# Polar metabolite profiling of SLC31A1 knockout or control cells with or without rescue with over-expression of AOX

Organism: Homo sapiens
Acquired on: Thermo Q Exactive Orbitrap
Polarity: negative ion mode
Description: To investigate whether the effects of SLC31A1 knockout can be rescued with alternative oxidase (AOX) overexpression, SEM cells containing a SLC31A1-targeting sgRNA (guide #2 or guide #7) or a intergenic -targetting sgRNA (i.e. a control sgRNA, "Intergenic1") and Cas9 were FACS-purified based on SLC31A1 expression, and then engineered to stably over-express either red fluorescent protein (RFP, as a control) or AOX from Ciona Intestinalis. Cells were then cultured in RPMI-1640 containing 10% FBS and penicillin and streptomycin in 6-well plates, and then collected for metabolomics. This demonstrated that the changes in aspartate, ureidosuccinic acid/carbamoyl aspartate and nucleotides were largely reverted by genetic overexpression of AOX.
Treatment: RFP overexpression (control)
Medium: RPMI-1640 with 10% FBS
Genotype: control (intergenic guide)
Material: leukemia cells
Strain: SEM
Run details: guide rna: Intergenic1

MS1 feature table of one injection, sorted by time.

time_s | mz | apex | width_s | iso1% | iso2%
486 | 586.993 | 1.8e5 | 5 | - | -
486 | 467.085 | 1.5e5 | 5 | - | -
486 | 259.985 | 1.3e5 | 5 | - | -
487 | 371.047 | 1.5e5 | 15 | - | -
487 | 140.983 | 6.9e5 | 15 | - | -
487 | 83.014 | 5.3e5 | 23 | - | -
487 | 145.031 | 4.8e5 | 8 | - | -
487 | 202.973 | 3.7e5 | 12 | - | -
487 | 216.993 | 3.6e5 | 11 | - | -
487 | 384.051 | 2.0e5 | 9 | - | -
487 | 267.072 | 1.9e5 | 24 | - | -
487 | 313.019 | 1.7e5 | 14 | - | -
487 | 485.078 | 1.6e5 | 5 | - | -
487 | 395.064 | 1.5e5 | 11 | - | -
487 | 375.999 | 1.4e5 | 17 | - | -
487 | 401.057 | 1.4e5 | 9 | - | -
487 | 308.981 | 1.3e5 | 5 | - | -
487 | 229.959 | 1.2e5 | 5 | - | -
487 | 477.071 | 1.1e5 | 5 | - | -
489 | 235.046 | 8.4e5 | 43 | - | -
489 | 88.040 | 3.0e5 | 8 | - | -
489 | 228.000 | 2.7e5 | 3 | - | -
489 | 229.997 | 1.6e5 | 5 | - | -
489 | 421.080 | 1.5e5 | 5 | - | -
490 | 331.068 | 7.2e5 | 44 | - | -
490 | 174.041 | 5.5e5 | 30 | - | -
490 | 206.031 | 3.5e5 | 38 | - | -
490 | 290.041 | 2.0e5 | 11 | - | -
490 | 259.985 | 1.3e5 | 5 | - | -
490 | 341.074 | 1.1e5 | 5 | - | -
490 | 230.987 | 1.0e5 | 5 | - | -
490 | 378.998 | 9.9e4 | 8 | - | -
490 | 303.049 | 9.4e4 | 12 | - | -
490 | 292.067 | 9.3e4 | 8 | - | -
490 | 246.034 | 9.2e4 | 5 | - | -
492 | 373.079 | 7.9e5 | 21 | - | -
492 | 178.992 | 4.0e5 | 36 | - | -
492 | 163.032 | 3.1e5 | 6 | - | -
492 | 179.020 | 2.4e5 | 24 | - | -
492 | 307.031 | 2.2e5 | 9 | - | -
492 | 467.084 | 1.6e5 | 5 | - | -
492 | 359.023 | 1.6e5 | 5 | - | -
492 | 323.079 | 1.5e5 | 17 | - | -
492 | 547.094 | 1.3e5 | 5 | - | -
492 | 236.049 | 1.2e5 | 6 | - | -
492 | 266.998 | 8.7e4 | 3 | - | -
492 | 277.943 | 8.7e4 | 5 | - | -
492 | 409.043 | 8.5e4 | 9 | - | -
493 | 135.025 | 7.9e5 | 8 | - | -
493 | 144.966 | 7.5e5 | 5 | - | -
493 | 154.015 | 5.5e5 | 38 | - | -
493 | 323.043 | 4.3e5 | 21 | - | -
493 | 351.038 | 4.2e5 | 11 | - | -
493 | 341.019 | 4.1e5 | 5 | - | -
493 | 148.994 | 3.7e5 | 35 | - | -
493 | 253.057 | 3.0e5 | 20 | 4 | -
493 | 363.094 | 3.0e5 | 5 | - | -
493 | 166.015 | 2.7e5 | 32 | - | -
493 | 124.988 | 2.7e5 | 9 | - | -
493 | 160.025 | 2.7e5 | 21 | - | -
493 | 469.030 | 2.5e5 | 6 | - | -
493 | 144.002 | 2.4e5 | 9 | - | -
493 | 185.009 | 2.1e5 | 14 | - | -
493 | 381.049 | 2.0e5 | 11 | - | -
493 | 163.080 | 1.9e5 | 8 | - | -
493 | 279.072 | 1.8e5 | 29 | - | -
493 | 98.025 | 1.7e5 | 20 | - | -
493 | 369.013 | 1.4e5 | 9 | - | -
493 | 323.009 | 1.4e5 | 5 | - | -
493 | 199.025 | 1.3e5 | 8 | - | -
493 | 333.028 | 1.1e5 | 5 | - | -
493 | 397.009 | 1.0e5 | 5 | - | -
493 | 304.038 | 1.0e5 | 5 | - | -
493 | 276.988 | 9.0e4 | 5 | - | -
493 | 467.116 | 9.0e4 | 3 | - | -
493 | 561.970 | 7.8e4 | 9 | - | -
495 | 305.052 | 1.0e6 | 15 | - | -
495 | 232.055 | 4.9e5 | 11 | 15 | -
495 | 127.999 | 3.8e5 | 36 | - | -
495 | 145.026 | 3.2e5 | 11 | - | -
495 | 139.985 | 2.9e5 | 14 | - | -
495 | 110.025 | 2.0e5 | 8 | - | -
495 | 291.053 | 1.7e5 | 9 | - | -
495 | 515.089 | 1.5e5 | 24 | - | -
495 | 563.949 | 1.4e5 | 6 | 14 | -
495 | 433.062 | 1.3e5 | 6 | - | -
495 | 134.046 | 1.1e5 | 6 | - | -
495 | 424.080 | 9.0e4 | 5 | - | -
495 | 413.021 | 9.0e4 | 5 | - | -
495 | 344.980 | 8.8e4 | 5 | - | -
495 | 244.986 | 8.6e4 | 6 | - | -
495 | 246.057 | 8.1e4 | 5 | - | -
495 | 418.996 | 8.1e4 | 11 | - | -
495 | 275.014 | 7.7e4 | 5 | - | -
495 | 230.987 | 7.5e4 | 5 | - | -
495 | 484.020 | 7.0e4 | 5 | - | -
495 | 354.058 | 6.6e4 | 5 | - | -
496 | 135.036 | 7.9e5 | 6 | - | -
496 | 151.004 | 5.5e5 | 17 | - | -
496 | 162.013 | 1.8e5 | 9 | - | -
496 | 234.062 | 1.6e5 | 5 | - | -
496 | 367.089 | 1.5e5 | 6 | - | -
496 | 395.045 | 9.8e4 | 5 | - | -
496 | 286.029 | 7.3e4 | 5 | - | -
496 | 473.052 | 6.7e4 | 5 | - | -
496 | 320.064 | 6.6e4 | 5 | - | -
498 | 169.014 | 1.1e6 | 17 | - | -
498 | 201.041 | 6.0e5 | 36 | - | -
498 | 122.025 | 4.3e5 | 36 | - | -
498 | 325.042 | 2.4e5 | 7 | - | -
498 | 193.008 | 2.2e5 | 20 | - | -
498 | 229.036 | 2.1e5 | 17 | - | -
498 | 379.069 | 1.9e5 | 3 | - | -
498 | 351.075 | 1.8e5 | 9 | - | -
498 | 375.075 | 1.6e5 | 5 | - | -
498 | 365.073 | 1.6e5 | 8 | - | -
498 | 161.036 | 1.3e5 | 6 | - | -
498 | 146.024 | 1.3e5 | 11 | - | -
498 | 361.042 | 1.3e5 | 14 | - | -
498 | 239.004 | 1.1e5 | 11 | - | -
498 | 321.028 | 9.8e4 | 5 | - | -
498 | 403.069 | 9.0e4 | 5 | - | -
498 | 546.958 | 8.5e4 | 5 | - | -
498 | 535.110 | 8.3e4 | 8 | - | -
498 | 378.074 | 7.3e4 | 17 | - | -
499 | 407.063 | 8.2e4 | 17 | - | -
499 | 431.105 | 7.8e4 | 6 | - | -
500 | 145.062 | 6.6e5 | 8 | - | -
500 | 91.022 | 3.8e5 | 36 | - | -
500 | 135.072 | 3.1e5 | 11 | - | -
500 | 111.020 | 1.7e5 | 9 | - | -
500 | 241.036 | 1.3e5 | 5 | - | -
500 | 330.062 | 9.7e4 | 5 | - | -
500 | 437.074 | 9.0e4 | 8 | - | -
500 | 294.055 | 8.8e4 | 9 | - | -
500 | 264.073 | 7.4e4 | 9 | - | -
500 | 433.100 | 6.9e4 | 3 | - | -
501 | 123.009 | 2.4e5 | 29 | - | -
501 | 174.013 | 2.2e5 | 17 | - | -
501 | 199.171 | 1.5e5 | 21 | - | -
501 | 459.100 | 8.9e4 | 9 | - | -
501 | 495.079 | 8.4e4 | 18 | - | -
501 | 281.249 | 7.8e4 | 5 | - | -
501 | 291.009 | 7.5e4 | 6 | - | -
501 | 371.065 | 7.1e4 | 11 | - | -
501 | 359.063 | 6.5e4 | 5 | - | -
503 | 155.000 | 1.1e6 | 39 | - | -
503 | 237.062 | 8.7e5 | 29 | 9 | -
503 | 135.025 | 5.7e5 | 17 | - | -
503 | 207.051 | 1.9e5 | 19 | - | -
503 | 183.000 | 1.8e5 | 14 | - | -
503 | 185.046 | 1.1e5 | 8 | - | -
503 | 230.987 | 8.8e4 | 5 | - | -
503 | 276.073 | 8.5e4 | 9 | - | -
503 | 275.014 | 8.0e4 | 6 | - | -
503 | 266.999 | 7.9e4 | 6 | - | -
503 | 313.056 | 6.5e4 | 3 | - | -
504 | 237.125 | 1.3e5 | 17 | - | -
504 | 255.992 | 3.3e5 | 11 | - | -
504 | 155.035 | 3.2e5 | 23 | - | -
504 | 402.015 | 2.0e5 | 9 | - | -
504 | 159.030 | 1.9e5 | 21 | - | -
504 | 116.035 | 1.6e5 | 18 | - | -
504 | 293.069 | 1.1e5 | 15 | - | -
504 | 222.992 | 9.4e4 | 5 | - | -
504 | 126.020 | 9.3e4 | 9 | - | -
504 | 497.096 | 9.3e4 | 9 | - | -
504 | 269.030 | 8.8e4 | 15 | - | -
504 | 273.062 | 7.6e4 | 6 | - | -
504 | 607.940 | 7.6e4 | 12 | - | -
504 | 350.976 | 7.1e4 | 8 | - | -
505 | 368.090 | 8.2e4 | 16 | - | -
505 | 451.092 | 8.1e4 | 8 | - | -
506 | 145.060 | 5.8e5 | 15 | - | -
506 | 120.999 | 2.1e5 | 30 | - | -
506 | 74.025 | 2.1e5 | 29 | - | -
506 | 231.062 | 1.9e5 | 6 | - | -
506 | 593.101 | 1.9e5 | 12 | - | -
506 | 108.004 | 1.8e5 | 24 | - | -
506 | 233.067 | 1.7e5 | 15 | - | -
506 | 196.055 | 1.6e5 | 9 | - | -
506 | 167.005 | 1.4e5 | 6 | - | -
506 | 172.025 | 1.4e5 | 19 | - | -
506 | 371.020 | 1.1e5 | 14 | - | -
506 | 229.997 | 9.4e4 | 5 | - | -
506 | 353.019 | 8.1e4 | 6 | - | -
506 | 96.009 | 7.4e4 | 8 | - | -
506 | 408.087 | 6.4e4 | 24 | - | -
507 | 308.099 | 1.8e5 | 14 | 19 | -
507 | 168.013 | 1.3e6 | 15 | - | -
507 | 145.020 | 1.1e6 | 13 | - | -
507 | 145.025 | 2.4e5 | 19 | - | -
507 | 165.055 | 2.0e5 | 13 | - | -
507 | 226.018 | 1.9e5 | 24 | - | -
507 | 228.010 | 1.7e5 | 8 | - | -
507 | 397.060 | 9.3e4 | 4 | - | -
507 | 349.019 | 7.0e4 | 4 | - | -
508 | 336.064 | 8.1e5 | 17 | - | -
508 | 369.086 | 2.6e5 | 15 | - | -
508 | 343.034 | 1.4e5 | 10 | - | -
